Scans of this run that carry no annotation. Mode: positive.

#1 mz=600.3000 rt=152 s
129.101(42)
222.125(49)
240.134(93)
245.076(33)
262.100(61)
321.191(42)
339.203(100)
344.149(33)
361.170(31)
600.296(83)

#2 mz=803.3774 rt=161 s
84.080(14)
244.129(14)
332.144(34)
355.152(15)
373.173(15)
444.249(32)
454.235(16)
472.240(68)
473.252(12)
803.379(100)

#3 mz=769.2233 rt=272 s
120.061(18)
230.075(20)
473.197(39)
474.204(26)
475.186(18)
475.217(23)
672.198(27)
765.256(21)
767.289(18)
769.225(100)

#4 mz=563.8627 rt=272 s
119.067(55)
197.094(46)
200.108(53)
212.070(47)
226.082(43)
229.118(48)
230.073(100)
344.123(73)
346.122(47)
508.146(78)

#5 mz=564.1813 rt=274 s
125.065(33)
171.125(59)
183.083(32)
201.094(46)
229.116(60)
344.119(59)
508.157(43)
508.692(31)
541.676(32)
564.182(100)

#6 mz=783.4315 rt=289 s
197.124(15)
200.136(15)
229.154(16)
245.113(14)
270.139(15)
344.182(100)
345.183(29)
514.267(21)
583.321(24)
584.325(15)

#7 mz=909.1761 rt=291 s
227.104(35)
227.155(22)
244.138(21)
245.115(26)
344.180(100)
345.190(23)
583.318(37)
697.399(23)
766.445(37)
767.440(31)

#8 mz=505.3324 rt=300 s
152.039(17)
188.107(17)
201.109(16)
266.988(16)
286.964(16)
308.135(17)
324.386(20)
358.244(17)
412.908(18)
505.334(100)

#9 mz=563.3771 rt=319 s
86.097(9)
102.092(10)
130.098(8)
289.097(9)
299.932(9)
306.004(9)
352.922(9)
366.971(9)
491.076(10)
563.377(100)

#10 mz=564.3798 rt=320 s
275.992(24)
284.884(20)
307.080(21)
321.988(25)
326.165(22)
331.996(19)
377.135(19)
377.877(19)
521.675(19)
564.384(100)

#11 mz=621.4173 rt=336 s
194.059(12)
230.252(13)
241.251(12)
262.041(13)
290.135(14)
372.946(13)
455.994(14)
536.222(13)
540.000(18)
621.415(100)

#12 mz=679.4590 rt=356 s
102.068(8)
188.105(6)
247.020(7)
301.024(6)
345.175(8)
393.035(6)
472.826(7)
546.872(7)
643.281(6)
679.462(100)

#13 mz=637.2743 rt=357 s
135.118(22)
138.134(13)
151.014(12)
163.148(15)
211.033(13)
269.026(14)
311.259(100)
368.427(13)
461.069(13)
474.894(13)

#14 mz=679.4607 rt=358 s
175.135(8)
177.119(9)
272.979(8)
284.877(8)
364.932(9)
367.870(9)
417.899(9)
590.975(8)
619.110(8)
679.462(100)

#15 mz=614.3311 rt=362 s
135.111(9)
171.109(10)
207.098(9)
223.057(10)
229.044(9)
300.979(11)
311.144(10)
311.256(100)
312.261(40)
400.972(10)

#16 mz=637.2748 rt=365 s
98.985(5)
111.116(5)
135.116(6)
155.011(25)
229.047(10)
234.977(5)
247.059(7)
290.997(6)
311.258(100)
312.261(22)

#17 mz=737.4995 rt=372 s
137.065(9)
157.048(10)
332.154(8)
437.196(23)
438.189(13)
478.161(9)
515.129(8)
518.459(10)
559.579(9)
737.499(100)

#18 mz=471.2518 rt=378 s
123.122(5)
145.996(6)
176.997(5)
311.255(21)
337.130(4)
403.101(4)
413.208(20)
431.216(100)
432.220(12)
447.181(22)

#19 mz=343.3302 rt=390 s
107.049(13)
112.991(18)
130.999(15)
164.925(13)
214.000(13)
227.950(17)
296.295(100)
325.324(13)
326.314(15)
326.947(14)

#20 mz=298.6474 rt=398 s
136.927(66)
154.941(43)
159.062(70)
160.070(43)
172.080(55)
172.953(100)
178.973(40)
192.956(56)
194.994(44)
270.224(41)

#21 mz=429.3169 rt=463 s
86.097(11)
160.122(10)
190.958(11)
210.940(13)
244.047(15)
273.142(9)
311.296(9)
321.207(9)
371.168(11)
429.314(100)

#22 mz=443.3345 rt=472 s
80.945(9)
95.084(7)
131.002(7)
163.112(7)
174.982(8)
247.023(7)
315.991(7)
323.660(8)
419.163(7)
443.333(100)

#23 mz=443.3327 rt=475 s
121.029(12)
142.948(12)
300.152(12)
345.153(11)
353.228(11)
366.247(11)
367.328(12)
389.331(11)
396.428(13)
443.335(100)

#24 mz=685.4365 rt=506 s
353.267(100)
354.268(26)
355.268(3)
685.433(27)

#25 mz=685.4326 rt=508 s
122.102(4)
140.904(3)
254.254(4)
315.004(4)
348.962(3)
353.100(4)
353.265(100)
354.268(29)
355.274(4)
685.433(55)

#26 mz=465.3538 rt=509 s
81.069(13)
140.063(13)
186.035(13)
193.091(11)
203.140(15)
212.152(11)
291.919(16)
310.030(13)
368.357(14)
465.353(100)

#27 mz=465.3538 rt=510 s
123.941(9)
155.015(9)
193.115(11)
205.120(10)
225.036(9)
311.289(14)
319.193(9)
341.149(11)
353.225(13)
465.354(100)

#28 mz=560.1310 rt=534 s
140.068(73)
177.137(53)
225.057(55)
337.097(60)
357.091(77)
379.060(63)
399.207(56)
406.356(55)
486.926(70)
560.133(100)

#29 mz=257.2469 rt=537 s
83.088(14)
103.903(13)
134.059(12)
137.828(12)
145.052(11)
146.061(41)
147.068(37)
147.094(12)
175.064(100)
188.071(27)

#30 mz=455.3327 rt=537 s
95.084(14)
149.093(12)
155.087(13)
193.077(12)
197.084(12)
207.178(13)
223.075(13)
412.288(12)
415.269(12)
455.334(100)

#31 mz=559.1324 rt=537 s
125.153(5)
205.126(6)
279.085(5)
296.057(4)
301.211(100)
302.216(6)
303.219(7)
306.160(5)
557.372(5)
559.126(13)

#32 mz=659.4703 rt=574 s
132.105(13)
136.046(13)
186.116(12)
322.202(15)
385.176(13)
439.207(21)
495.263(45)
551.327(41)
607.385(20)
659.467(100)

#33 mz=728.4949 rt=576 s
87.048(3)
182.199(3)
186.119(5)
306.174(5)
685.435(100)
685.536(4)
686.436(60)
686.630(3)
687.438(15)
688.438(4)

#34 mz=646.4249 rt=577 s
131.068(15)
216.103(16)
234.148(19)
262.143(26)
387.244(15)
403.204(25)
474.295(16)
586.405(23)
644.417(18)
646.426(100)

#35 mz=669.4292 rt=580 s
145.086(17)
200.120(22)
203.131(21)
227.124(28)
383.201(17)
415.227(18)
653.462(17)
654.477(21)
667.458(23)
669.428(100)

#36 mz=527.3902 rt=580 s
184.887(15)
253.083(14)
270.298(12)
283.255(12)
294.179(12)
327.987(16)
353.228(12)
451.721(12)
525.281(12)
527.395(100)

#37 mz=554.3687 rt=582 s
107.975(24)
234.112(42)
236.124(55)
246.052(21)
252.134(34)
254.139(100)
281.181(21)
551.344(35)
551.626(46)
554.372(63)

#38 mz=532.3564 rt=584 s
102.063(12)
188.107(14)
216.167(12)
221.140(12)
242.287(12)
304.985(14)
529.414(15)
530.318(12)
530.395(19)
532.354(100)

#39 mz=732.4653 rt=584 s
157.123(17)
175.136(17)
672.441(24)
673.442(18)
681.650(18)
687.437(35)
688.443(27)
728.483(19)
730.536(18)
732.468(100)

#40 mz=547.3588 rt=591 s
157.084(100)
158.090(11)
244.834(12)
301.139(16)
336.651(11)
413.262(55)
414.268(23)
507.160(12)
541.847(11)
545.380(18)

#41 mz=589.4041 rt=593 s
165.132(13)
199.130(100)
199.161(14)
200.133(17)
354.353(13)
385.188(13)
429.333(12)
533.716(19)
587.367(13)
587.550(26)

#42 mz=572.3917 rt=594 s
115.086(20)
221.123(35)
239.053(17)
248.128(16)
249.130(18)
266.138(20)
301.180(18)
460.266(38)
512.371(17)
572.393(100)

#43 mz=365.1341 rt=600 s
132.107(75)
163.041(70)
194.089(87)
203.251(66)
291.202(91)
308.132(60)
317.296(55)
324.325(73)
346.808(58)
363.277(100)

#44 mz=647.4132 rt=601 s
103.017(12)
130.154(13)
235.135(21)
235.170(12)
244.165(12)
281.133(17)
475.269(12)
531.265(11)
645.487(100)
647.418(55)

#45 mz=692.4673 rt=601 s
239.236(18)
357.199(12)
498.336(18)
551.503(35)
632.448(23)
633.449(12)
689.514(100)
690.439(19)
690.515(44)
692.464(22)

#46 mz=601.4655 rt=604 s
82.074(7)
146.904(6)
148.034(6)
148.124(6)
157.031(8)
184.890(7)
186.141(6)
597.041(6)
598.489(6)
601.464(100)

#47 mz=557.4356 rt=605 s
96.926(8)
133.085(7)
176.063(8)
219.108(7)
278.822(8)
290.907(7)
303.310(7)
511.394(8)
554.375(13)
557.438(100)

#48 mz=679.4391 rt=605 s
193.083(22)
237.082(31)
238.112(17)
239.092(19)
257.098(24)
283.267(17)
372.254(20)
495.268(17)
677.408(100)
679.440(76)

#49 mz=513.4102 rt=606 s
133.824(4)
137.070(4)
256.263(5)
283.261(5)
300.985(5)
343.134(4)
425.166(4)
486.718(4)
510.836(5)
513.411(100)

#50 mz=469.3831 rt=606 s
84.080(9)
177.166(9)
200.880(11)
211.203(9)
213.007(8)
295.188(8)
308.296(9)
339.143(9)
467.200(12)
469.385(100)

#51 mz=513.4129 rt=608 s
90.977(3)
254.896(3)
256.231(2)
256.265(4)
258.923(3)
283.267(4)
342.363(3)
464.525(3)
469.310(3)
513.413(100)

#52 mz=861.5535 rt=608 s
415.175(100)
416.180(24)
471.238(75)
472.245(24)
527.300(99)
528.306(28)
563.228(26)
581.237(57)
637.304(30)
675.357(27)

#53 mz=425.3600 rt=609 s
139.117(5)
162.050(4)
165.061(4)
184.888(5)
214.257(5)
231.082(4)
249.149(4)
284.150(5)
423.227(5)
425.360(100)

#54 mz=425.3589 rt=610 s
93.072(4)
95.089(4)
112.082(4)
135.002(4)
135.083(4)
176.986(4)
184.890(4)
277.023(4)
331.314(4)
425.359(100)

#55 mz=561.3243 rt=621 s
133.976(17)
167.071(16)
201.086(17)
252.984(16)
282.278(17)
533.318(16)
558.436(19)
559.377(100)
559.521(26)
561.325(81)

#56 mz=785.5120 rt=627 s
87.043(33)
200.119(23)
203.124(21)
215.136(14)
229.140(29)
258.166(16)
563.371(15)
617.496(14)
783.027(22)
785.511(100)

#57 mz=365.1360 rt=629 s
95.084(84)
97.067(67)
98.094(82)
184.887(76)
217.106(70)
300.217(73)
307.149(73)
349.327(82)
363.172(72)
365.133(100)

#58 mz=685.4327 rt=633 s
206.140(11)
261.163(12)
422.791(12)
519.393(12)
537.169(11)
604.464(11)
680.823(10)
683.430(22)
683.918(12)
685.428(100)

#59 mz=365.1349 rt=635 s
85.098(49)
109.104(43)
149.093(45)
151.104(52)
183.186(100)
184.889(44)
211.114(53)
238.097(45)
296.371(44)
349.316(39)

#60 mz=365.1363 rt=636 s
109.101(87)
165.109(100)
183.186(80)
184.169(83)
198.868(81)
342.326(99)
349.320(67)
363.251(91)
363.335(78)
365.133(99)

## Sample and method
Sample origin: Achromobacter xylosoxidans
Mass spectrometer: maXis
Preparation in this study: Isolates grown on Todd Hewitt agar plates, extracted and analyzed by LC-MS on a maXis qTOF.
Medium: Todd Hewitt agar
Material: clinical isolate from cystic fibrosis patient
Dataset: CF Strains Todd Hewitt Agar
MassIVE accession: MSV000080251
